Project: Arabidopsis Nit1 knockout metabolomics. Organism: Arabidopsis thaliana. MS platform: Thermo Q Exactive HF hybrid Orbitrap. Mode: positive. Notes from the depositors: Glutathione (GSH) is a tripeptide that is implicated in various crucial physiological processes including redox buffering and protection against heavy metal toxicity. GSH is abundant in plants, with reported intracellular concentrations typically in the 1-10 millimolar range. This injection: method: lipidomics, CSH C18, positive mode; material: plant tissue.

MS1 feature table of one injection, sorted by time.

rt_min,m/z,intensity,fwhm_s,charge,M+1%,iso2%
9.15,478.4494,6.3e5,4,-,-,-
9.15,231.2109,6.2e5,4,-,-,-
9.15,439.3938,6.2e5,3,-,-,-
9.15,342.3243,6.1e5,3,-,-,-
9.15,807.6683,5.9e5,5,-,-,-
9.15,271.2423,5.6e5,4,-,-,-
9.15,313.2893,5.5e5,3,-,-,-
9.15,557.5089,5.3e5,3,-,-,-
9.15,328.3084,4.6e5,3,-,-,-
9.15,747.6075,5.5e5,5,-,-,-
9.15,543.4931,4.9e5,4,-,-,-
9.16,994.3318,3.6e6,3,1,93,93
9.17,268.3003,7.6e5,4,-,-,-
9.18,214.0743,5.8e5,20,-,-,-
9.18,550.5931,1.1e6,4,1,49,-
9.18,279.1522,6.0e5,7,-,-,-
9.18,864.6323,5.4e5,3,1,73,-
9.20,129.1024,4.7e5,21,-,-,-
9.21,214.1013,1.2e6,12,-,-,-
9.21,214.1057,5.6e5,4,-,-,-
9.22,413.2667,2.1e6,4,1,26,-
9.22,703.6225,7.8e5,3,1,45,-
9.22,216.9231,6.5e5,6,-,-,-
9.23,125.6991,3.6e6,2,-,-,-
9.23,324.2173,7.2e5,5,1,15,-
9.23,654.6194,7.2e5,5,1,34,-
9.23,783.7216,6.4e5,3,-,-,-
9.25,1114.2922,2.4e6,4,-,-,-
9.25,1158.3290,2.1e6,4,1,77,33
9.25,1131.1689,1.7e6,4,-,-,-
9.25,1116.2912,1.4e6,4,-,-,-
9.25,1131.5040,9.0e5,3,-,-,-
9.25,1130.1267,8.8e5,4,-,-,-
9.25,285.0102,5.6e5,4,-,-,-
9.26,1130.1984,1.5e6,4,-,-,-
9.26,782.7185,1.2e6,5,-,-,-
9.27,282.0741,4.8e6,4,-,-,-
9.27,1129.4351,4.7e6,3,1,89,52
9.27,1129.4641,4.1e6,4,1,99,69
9.27,1157.3270,4.0e6,3,-,-,-
